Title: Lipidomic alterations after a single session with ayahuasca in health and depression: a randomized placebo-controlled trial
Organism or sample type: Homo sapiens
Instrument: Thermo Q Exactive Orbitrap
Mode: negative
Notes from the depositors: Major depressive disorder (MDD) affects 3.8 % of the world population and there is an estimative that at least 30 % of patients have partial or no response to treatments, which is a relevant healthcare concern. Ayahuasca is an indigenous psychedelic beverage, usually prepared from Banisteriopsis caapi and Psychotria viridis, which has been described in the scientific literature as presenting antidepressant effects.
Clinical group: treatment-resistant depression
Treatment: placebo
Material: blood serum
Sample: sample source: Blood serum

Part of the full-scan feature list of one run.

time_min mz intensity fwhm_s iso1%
5.46 176.981 1.1e5 5 -
5.46 186.114 8.8e4 5 -
5.46 213.114 8.6e4 9 -
5.46 445.266 8.2e4 5 -
5.47 257.240 1.6e5 8 -
5.47 173.046 1.5e5 7 -
5.47 117.056 1.1e5 9 -
5.47 169.017 1.1e5 39 -
5.47 283.155 1.0e5 7 -
5.48 441.018 1.6e5 22 -
5.48 430.991 1.4e5 7 -
5.48 357.192 1.3e5 11 -
5.48 140.973 1.2e5 4 -
5.48 469.312 9.9e4 6 -
5.50 491.245 2.9e5 13 -
5.50 198.052 2.2e5 28 -
5.50 408.870 1.4e5 7 -
5.50 233.979 1.4e5 7 -
5.50 141.061 1.3e5 41 -
5.50 412.950 9.3e4 64 -
5.50 274.962 7.8e4 5 -
5.51 541.323 2.0e5 10 -
5.51 351.221 1.6e5 4 -
5.51 269.013 1.2e5 27 -
5.51 382.013 1.1e5 30 -
5.51 125.043 8.2e4 20 -
5.52 470.261 1.4e5 32 -
5.52 301.011 8.6e4 9 -
5.53 817.580 1.0e5 50 -
5.53 818.589 9.1e4 12 -
5.53 369.301 8.7e4 15 -
5.55 257.103 8.9e4 5 -
5.56 628.362 9.3e4 6 -
5.57 141.011 2.6e5 9 -
5.57 661.353 1.0e5 8 -
5.59 216.989 1.1e5 6 -
5.59 842.592 8.3e4 12 -
5.59 173.045 7.9e4 15 -
5.59 116.080 7.7e4 15 -
5.61 660.350 2.4e5 10 -
5.62 217.088 1.3e5 49 -
5.62 122.033 1.1e5 32 -
5.63 146.960 1.0e5 8 -
5.63 176.981 8.7e4 20 -
5.63 428.915 7.9e4 16 -
5.64 564.330 1.6e5 9 -
5.64 203.983 1.1e5 19 -
5.64 225.113 8.3e4 22 -
5.65 216.988 1.2e5 6 -
5.65 146.972 1.0e5 16 -
5.65 597.218 1.0e5 15 -
5.65 221.999 8.6e4 7 -
5.67 300.263 9.3e4 28 -
5.67 142.012 8.0e4 18 -
5.68 604.362 1.0e5 8 -
5.69 141.012 2.4e5 12 -
5.69 236.953 1.2e5 25 -
5.69 364.928 1.0e5 50 -
5.69 259.155 8.7e4 81 -
5.70 275.026 8.4e4 15 -
5.72 131.061 7.7e4 33 -
5.73 256.946 1.5e5 97 -
5.73 279.918 9.9e4 8 -
5.77 118.041 8.3e4 57 -
5.78 360.193 2.0e5 6 -
5.78 146.972 1.2e5 15 -
5.78 157.036 7.8e4 12 -
5.79 215.165 7.8e4 24 -
5.80 467.286 2.2e5 45 -
5.81 216.918 1.3e5 31 -
5.81 140.972 1.3e5 35 -
5.81 231.087 8.0e4 21 -
5.83 315.927 2.5e5 121 -
5.83 188.898 1.7e5 61 -
5.83 365.032 1.3e5 32 -
5.83 333.156 9.2e4 15 -
5.83 213.114 8.2e4 31 -
5.83 301.130 8.1e4 16 -
5.83 368.242 7.7e4 4 -
5.84 523.257 2.4e5 6 34
5.84 341.223 9.1e4 7 -
5.84 391.316 8.4e4 39 -
5.84 599.242 7.7e4 5 -
5.85 421.299 2.9e5 7 35
5.85 447.271 1.8e5 6 -
5.85 425.276 1.6e5 7 -
5.85 457.229 1.6e5 6 -
5.85 162.020 1.5e5 71 -
5.85 351.252 1.3e5 6 -
5.85 290.906 9.2e4 31 -
5.85 381.241 9.0e4 4 -
5.85 192.140 7.7e4 10 -
5.86 121.944 3.5e5 118 -
5.86 689.558 3.0e5 7 58
5.86 433.955 1.1e5 21 -
5.86 343.285 1.0e5 5 -
5.87 334.897 2.3e5 70 -
5.87 216.920 1.4e5 5 -
5.87 140.973 1.1e5 6 -
5.87 255.124 1.1e5 26 -
5.87 492.247 8.4e4 16 -
5.89 346.879 3.7e5 116 23
5.89 141.024 1.3e5 116 -
5.89 372.866 9.9e4 46 -
5.89 591.280 9.6e4 7 -
5.89 375.166 9.4e4 20 -
5.89 336.894 8.5e4 25 -
5.90 142.910 9.3e4 9 -
5.90 378.985 9.3e4 31 -
5.91 256.920 1.1e5 14 -
5.91 301.078 9.2e4 18 -
5.92 396.983 1.1e5 21 -
5.92 316.925 7.8e4 8 -
5.94 373.898 1.7e5 114 -
5.94 211.931 8.0e4 12 -
5.95 209.969 4.2e5 112 -
5.96 217.020 8.5e4 7 -
5.96 221.999 8.3e4 26 -
5.97 141.011 2.6e5 26 -
5.97 159.103 1.0e5 48 -
5.99 415.307 3.8e5 10 27
5.99 301.078 9.9e4 19 -
5.99 229.045 8.6e4 9 -
6.00 129.019 7.9e4 8 -
6.01 303.145 8.3e4 7 -
6.01 229.144 7.7e4 10 -
6.02 490.873 8.7e4 60 -
6.03 183.005 7.7e4 4 -
6.05 391.908 4.9e5 113 -
6.06 216.989 1.4e5 25 -
6.06 437.200 1.1e5 7 -
6.06 369.301 7.7e4 35 -
6.10 433.955 9.3e4 41 -
6.11 371.170 8.4e4 12 -
6.12 216.919 1.3e5 31 -
6.12 223.798 7.7e4 27 -
6.13 141.011 2.5e5 13 -
6.14 393.905 9.4e4 42 -
6.16 209.004 8.3e4 43 -
6.16 225.113 7.8e4 32 -
6.17 366.886 2.3e5 113 -
6.17 219.999 7.7e4 23 -
6.18 125.900 1.3e5 5 -
6.18 248.080 1.1e5 44 -
6.19 146.972 1.1e5 8 -
6.22 289.909 1.4e5 60 -
6.22 217.090 1.3e5 18 -
6.22 274.962 8.6e4 83 -
6.22 457.998 8.2e4 10 -
6.22 428.915 7.9e4 11 -
6.24 330.947 1.1e5 82 -
6.24 336.894 9.0e4 76 -
6.24 375.166 8.4e4 14 -
6.24 211.931 7.8e4 42 -
6.26 614.984 1.0e5 61 -
6.26 234.976 9.2e4 61 -
6.27 336.952 8.1e4 29 -
6.27 259.119 8.1e4 43 -
6.27 111.020 7.7e4 77 -
6.28 146.960 1.1e5 5 -
6.28 142.012 8.6e4 58 -
6.29 361.012 1.0e5 27 -
6.29 194.928 8.5e4 57 -
6.31 279.918 2.5e5 13 -
6.32 442.980 1.0e5 37 -
6.32 261.135 7.7e4 5 -
6.33 197.963 1.5e5 101 -
6.33 216.989 1.3e5 81 -
6.33 344.999 7.7e4 41 -
6.34 275.026 1.0e5 33 -
6.37 141.012 2.5e5 25 -
6.37 636.349 1.6e5 10 35
6.37 299.150 8.9e4 63 -
6.37 218.963 8.7e4 12 -
6.39 176.981 8.2e4 46 -
6.40 209.004 9.3e4 21 -
6.40 457.998 8.0e4 7 -
6.42 204.026 9.1e4 108 -
6.43 257.240 1.0e5 16 -
6.43 257.103 8.8e4 89 -
6.43 378.985 8.7e4 55 -
6.44 141.063 9.9e4 10 -
6.44 364.928 7.8e4 19 -
6.48 442.867 9.0e4 73 -
6.49 188.035 1.3e5 40 -
6.49 190.895 1.2e5 79 -
6.50 216.916 1.3e5 18 -
6.51 131.061 8.3e4 30 -
6.51 361.187 8.2e4 31 -
6.54 469.886 1.2e5 49 -
6.54 313.166 9.5e4 48 -
6.55 415.234 7.6e4 52 -
6.58 301.011 8.9e4 75 -
6.60 580.362 3.0e5 9 31
6.61 146.972 1.1e5 6 -
6.61 356.977 8.6e4 18 -
6.62 217.088 1.4e5 80 -
6.62 591.280 1.3e5 21 -
6.62 369.301 8.5e4 19 -
6.62 387.203 8.5e4 18 -
